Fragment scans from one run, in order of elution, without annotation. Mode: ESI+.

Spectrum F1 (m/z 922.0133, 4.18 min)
123.0480 6
131.0740 5
159.1225 6
177.1684 5
183.0553 5
226.1243 6
279.1600 5
301.2137 6
303.1167 19
305.1549 6
359.1883 5
388.1774 5
389.1718 5
406.1976 6
407.1983 7
423.1024 6
428.2194 6
432.2435 5
440.2513 6
489.0460 5
493.2911 5
540.1978 6
546.3076 5
565.9313 5
656.2555 5
659.1086 5
720.0024 5
825.2731 5
922.0187 100

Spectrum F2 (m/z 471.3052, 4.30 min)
95.0914 8
99.0496 9
105.0750 8
107.0514 9
109.1054 9
120.0941 10
123.1176 8
131.0881 10
133.1050 14
145.1037 12
147.1165 13
159.1142 16
163.1451 11
183.1223 10
185.1374 11
187.1131 14
197.0952 7
213.0714 9
215.1440 11
217.1267 11
223.1523 8
225.1603 9
233.1575 8
239.1559 10
261.0771 8
261.1030 8
269.1873 8
276.0654 13
303.1957 10
309.2094 12
331.2023 13
423.1023 10
441.3060 7
443.2826 8
469.2926 100
471.3095 16

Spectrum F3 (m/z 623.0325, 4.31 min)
125.9951 4
287.9461 5
289.9427 7
290.9260 5
291.9381 5
329.9599 4
331.9529 12
333.9487 4
351.9596 9
353.9559 6
373.9639 4
393.9685 26
395.9667 4
413.9755 17
415.9713 14
455.9855 22
457.9815 7
475.9930 26
477.9890 43
478.9869 5
540.0056 100
541.0099 11
558.0162 35
559.0157 5
623.0314 88

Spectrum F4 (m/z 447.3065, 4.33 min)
105.0743 41
107.0912 91
109.1055 45
121.0673 37
123.1188 45
125.0411 36
135.0836 83
135.1192 38
147.0844 39
149.0604 57
159.1170 57
163.0783 75
163.1133 76
177.1290 73
177.1664 86
181.0512 38
181.1265 45
185.1383 36
187.1146 46
189.0992 35
199.1243 44
202.1688 37
205.1551 53
215.1462 63
217.1637 37
222.0803 38
223.1727 43
229.1578 63
247.1324 51
247.1704 100
263.1580 35
267.0849 39
267.1760 47
286.1855 36
321.1302 35
387.2555 39

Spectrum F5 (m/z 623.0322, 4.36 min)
269.9407 4
287.9472 5
289.9439 6
291.9398 4
331.9526 10
351.9608 8
353.9549 5
393.9695 18
413.9767 13
415.9719 12
455.9869 17
457.9835 7
475.9938 20
477.9892 36
540.0054 100
541.0093 12
558.0167 29
623.0331 89

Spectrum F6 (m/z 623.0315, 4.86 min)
269.9382 5
287.9472 4
289.9437 8
290.9282 5
331.9532 13
333.9483 6
351.9591 8
353.9557 6
373.9623 6
393.9691 25
395.9683 4
413.9756 18
415.9722 14
455.9852 21
457.9845 7
475.9936 25
477.9890 44
540.0054 100
541.0076 10
558.0169 39
559.0186 5
623.0325 95

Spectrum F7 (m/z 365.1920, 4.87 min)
136.0627 5
147.0842 4
195.1035 6
207.1010 100
208.1081 8
254.0416 14
255.0544 6
277.1058 14
278.1045 5
279.1161 5

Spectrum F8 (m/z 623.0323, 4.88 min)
287.9496 5
289.9431 8
291.9389 5
331.9542 15
333.9514 4
351.9613 8
353.9556 7
373.9623 5
393.9700 24
413.9754 14
415.9720 15
455.9863 22
457.9849 7
475.9938 27
477.9889 41
478.9875 6
540.0062 100
541.0099 12
558.0171 36
559.0201 4
623.0318 93

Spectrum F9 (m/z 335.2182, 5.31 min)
95.0851 5
100.0461 6
149.0605 5
155.0885 6
159.1183 7
161.1020 5
165.0558 6
171.0823 7
199.1132 5
200.1523 5
203.1076 5
205.0854 5
209.0348 6
225.0815 5
225.1100 6
229.0820 5
244.2115 5
245.0728 5
251.0896 7
275.1558 5
289.2171 4
292.2170 5
317.1904 5
333.2029 49
335.2160 100

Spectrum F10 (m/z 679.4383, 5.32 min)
207.0994 13
333.2017 30
334.2066 4
335.2183 100
336.2231 19
337.2334 6
349.1955 4
367.2078 8

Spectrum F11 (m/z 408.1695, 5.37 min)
121.0321 29
149.0629 100
150.0673 12
167.0742 8
195.1004 5
217.0828 20
241.0376 7
259.0484 40
269.0676 9
287.0793 20
297.0990 11
315.1112 36
316.1119 6

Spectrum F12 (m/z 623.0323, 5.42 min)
289.9436 6
291.9389 4
329.9572 4
331.9543 9
351.9581 8
353.9546 4
393.9694 20
413.9788 10
415.9714 14
455.9866 18
457.9831 5
475.9941 19
477.9891 35
478.9862 5
540.0057 97
541.0097 11
558.0170 31
559.0187 4
623.0325 100

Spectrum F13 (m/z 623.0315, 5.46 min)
269.9390 4
287.9461 4
289.9423 6
291.9382 4
331.9519 11
351.9588 7
353.9572 5
393.9684 22
413.9779 13
415.9720 12
455.9869 20
457.9801 7
475.9938 21
477.9880 37
478.9886 6
540.0054 98
541.0092 11
558.0155 30
623.0322 100

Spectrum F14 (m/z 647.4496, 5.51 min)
282.2799 5
300.2873 5
318.3000 21
319.3010 5
331.1883 4
333.2039 4
335.2177 100
336.2213 26
337.2273 5

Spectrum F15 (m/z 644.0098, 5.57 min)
137.1240 4
189.1135 6
195.1237 5
247.0694 4
255.1683 4
275.1711 5
303.1267 4
318.3056 19
331.1894 100
332.1904 16
333.1997 18
335.2181 28
336.2161 6
602.0123 4
644.0176 9

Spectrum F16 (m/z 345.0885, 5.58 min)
95.0912 4
97.1043 4
102.0958 6
105.0710 8
107.0881 4
109.1032 4
125.0926 4
133.0758 4
133.1131 4
147.1214 7
151.1125 4
164.9441 6
224.0630 5
226.9543 5
227.1288 4
243.1839 4
247.0852 10
252.0615 7
257.1188 5
264.0711 5
275.0818 67
276.0810 14
284.1964 5
289.1263 5
303.0738 16
304.0727 4
304.0941 5
345.0889 100

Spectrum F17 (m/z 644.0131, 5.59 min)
279.2326 5
331.1871 100
332.1902 17
333.2008 22
334.2036 5
335.2158 36
644.0128 6

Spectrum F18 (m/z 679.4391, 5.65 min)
107.0903 7
149.0968 7
165.1670 8
184.0735 19
188.1222 9
191.1083 11
195.1018 12
196.1019 9
207.1000 40
208.1058 13
217.0731 8
221.1201 28
225.1107 8
233.1159 10
243.0227 7
247.0868 13
249.1028 10
249.1873 10
251.1276 27
252.1276 10
263.1313 12
264.1276 12
273.1480 9
279.2287 8
331.1825 8
333.2041 21
335.2145 22
337.2316 10
349.1963 8
351.2127 100
352.2172 45
367.1761 16
369.1869 10
371.1918 10
393.2639 10
677.4308 10

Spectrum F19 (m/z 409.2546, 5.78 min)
107.0853 6
139.0384 5
147.0830 6
152.0782 6
155.0856 7
156.0418 37
166.1256 6
169.0497 100
170.0528 15
183.0633 29
183.1483 6
184.1212 7
187.0774 6
190.1692 5
197.0797 7
206.1222 7
206.1502 6
207.1373 8
209.1161 6
211.0694 7
211.0946 18
217.0916 7
225.1099 23
226.1151 13
227.0604 6
237.1313 8
239.1204 21
247.0872 14
260.0983 6
267.1918 6
280.1660 29
281.1343 26
291.2046 6
321.1670 57
322.1770 6
333.1770 9

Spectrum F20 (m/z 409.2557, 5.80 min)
105.0751 9
117.0750 5
143.0822 7
144.0873 6
150.0902 6
156.0473 7
169.0499 40
183.0656 12
191.0598 5
197.0779 5
197.1299 6
201.0917 5
209.1134 5
211.0969 22
220.1958 6
223.1443 6
225.1059 15
226.1174 6
255.1760 6
257.1043 6
259.2104 6
279.1176 7
280.1632 26
281.1360 100
282.1390 9
291.2079 6
321.1665 57
322.1767 9
323.1845 5
325.1649 6
349.1685 5
351.2513 6
369.2846 6
378.1917 5
390.2570 7
407.2082 7

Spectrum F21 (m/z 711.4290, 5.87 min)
107.0147 9
149.0578 5
166.0982 12
191.1072 11
194.1266 5
195.1007 56
207.1001 16
221.1158 39
222.1235 9
233.1154 34
249.1116 8
250.1157 6
251.1252 36
252.1283 6
279.1212 21
365.2341 4
367.2081 100
368.2118 16

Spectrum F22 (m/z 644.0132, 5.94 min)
101.0756 10
140.0781 6
151.0788 9
161.0983 6
163.1067 7
171.1276 8
181.1261 7
194.0892 7
195.1022 15
203.0289 8
203.1072 7
204.0883 6
205.0788 8
207.1079 8
211.1139 8
219.1035 7
230.1354 7
247.1380 10
279.2315 8
291.1980 7
293.2131 7
294.2168 7
297.1877 8
333.2041 100
334.2087 13
335.2170 17
341.1342 7
345.2163 8
353.2305 7
367.1857 7
368.2025 10
373.9668 9
428.3550 7
481.1935 7
564.2034 8
644.0181 9

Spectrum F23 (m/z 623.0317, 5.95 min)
287.9471 5
289.9424 6
311.9475 5
331.9536 14
333.9506 4
351.9593 10
353.9561 5
393.9695 25
395.9632 4
413.9760 15
415.9703 14
455.9853 22
457.9817 5
475.9922 23
477.9885 37
540.0059 100
541.0094 10
558.0164 33
623.0314 87

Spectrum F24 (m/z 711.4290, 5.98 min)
195.1004 100
196.1040 10
367.2068 13

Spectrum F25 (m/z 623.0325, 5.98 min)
269.9390 4
289.9444 6
329.9574 5
331.9539 9
333.9496 5
351.9596 8
353.9560 5
393.9701 22
413.9775 12
415.9735 13
455.9878 18
457.9815 5
475.9939 23
477.9910 36
540.0073 100
541.0101 13
558.0176 34
623.0341 95

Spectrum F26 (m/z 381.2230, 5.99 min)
123.0767 4
133.1075 5
135.0801 6
166.1029 6
178.0965 6
219.1362 12
221.1172 100
222.1218 17
233.2159 4
235.1296 18
236.1315 4
338.2112 5
347.2213 9

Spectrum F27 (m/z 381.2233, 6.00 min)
95.0803 5
123.1272 5
135.0865 7
135.1215 7
149.1374 4
161.0958 6
165.0925 7
179.0029 5
184.1020 5
185.0676 5
196.1335 4
208.0611 4
221.1147 100
222.1165 18
235.1300 15
236.1357 5
247.1273 6
255.1137 4
256.0967 5
278.1313 5
287.1630 5
297.1415 4
317.1797 4
321.1609 5
335.1866 30
341.2032 5
342.2079 4
345.2038 6
353.1970 7
379.2498 5

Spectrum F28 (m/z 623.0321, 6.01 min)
269.9366 4
287.9492 4
289.9450 7
291.9382 4
309.9505 4
329.9587 5
331.9538 14
333.9500 5
351.9600 9
353.9555 6
373.9658 5
393.9715 22
413.9767 14
415.9732 14
455.9880 21
457.9838 6
475.9936 20
477.9901 43
478.9904 5
540.0077 99
541.0096 11
558.0178 33
559.0214 4
623.0331 100

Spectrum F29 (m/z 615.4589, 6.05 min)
301.2131 15
319.2225 100
320.2268 20

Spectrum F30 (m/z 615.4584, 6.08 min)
301.2139 14
319.2228 100
320.2264 21

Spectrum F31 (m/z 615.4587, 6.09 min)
301.2113 24
302.2097 4
319.2234 100
320.2248 22

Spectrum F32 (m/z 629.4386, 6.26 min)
207.1002 5
317.2082 100
318.2123 22
335.2184 12
369.1955 5

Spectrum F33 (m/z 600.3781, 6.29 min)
102.0739 1
124.0860 1
133.0893 6
144.0799 2
155.1028 1
166.0926 1
177.1135 4
188.1024 1
199.1280 1
210.1164 1
221.1392 1
283.1699 1
597.3671 1
597.8665 1
600.3759 100

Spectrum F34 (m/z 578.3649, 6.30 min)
102.0735 1
124.0850 1
133.0898 5
144.0805 1
155.1037 1
166.0924 1
177.1143 2
188.1039 1
210.1175 1
221.1396 1
575.8578 1
578.3628 100

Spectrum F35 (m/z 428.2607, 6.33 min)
107.0931 15
109.0727 5
109.1037 8
115.0830 10
121.1023 6
125.0995 8
133.0885 100
134.0905 15
135.1158 5
148.1231 10
159.1222 7
177.1160 89
190.9550 7
199.1558 5
204.1952 5
217.2030 6
219.1228 5
221.1399 12
226.1316 5
233.0567 5
239.1449 12
240.2836 6
269.1839 5
283.1661 12
284.1806 5
285.3120 6
301.2598 5
318.2591 5
354.1858 5
369.2183 6
381.3146 6
383.2930 18
389.2749 6
390.2854 9
394.3360 5
408.3063 6

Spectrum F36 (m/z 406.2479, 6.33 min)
102.0772 5
113.0669 5
124.0888 5
131.0768 5
133.0898 100
134.0936 5
146.0975 8
177.1157 34
239.1523 12

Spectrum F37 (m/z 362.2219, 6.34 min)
107.0759 4
131.0741 5
133.0899 100
155.0888 4
159.1068 5
161.1181 6
177.1144 35
178.1222 5
195.1257 5
202.1086 11
221.1391 14
239.1510 8
283.1725 9
283.2647 8

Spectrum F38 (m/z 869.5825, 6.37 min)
869.5831 100

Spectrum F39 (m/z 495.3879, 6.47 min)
133.0893 100
134.0947 7
177.1145 31
239.1502 8
283.1739 5
327.1988 14
328.2069 5

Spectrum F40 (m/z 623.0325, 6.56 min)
269.9399 5
287.9498 5
289.9438 6
290.9284 5
329.9557 4
331.9532 13
351.9578 9
373.9651 6
391.9754 5
393.9706 25
411.9785 5
413.9749 12
415.9731 16
416.9608 4
455.9861 20
457.9829 6
475.9921 21
477.9880 45
478.9869 6
540.0057 98
541.0109 12
558.0151 36
559.0226 5
623.0329 100

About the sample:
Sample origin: Trachymyrmex septentrionalis
Mass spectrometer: impact
Treatment: Trichoderma sp. JKS1884
Extract: dichloromethane-methanol 2:1
Study: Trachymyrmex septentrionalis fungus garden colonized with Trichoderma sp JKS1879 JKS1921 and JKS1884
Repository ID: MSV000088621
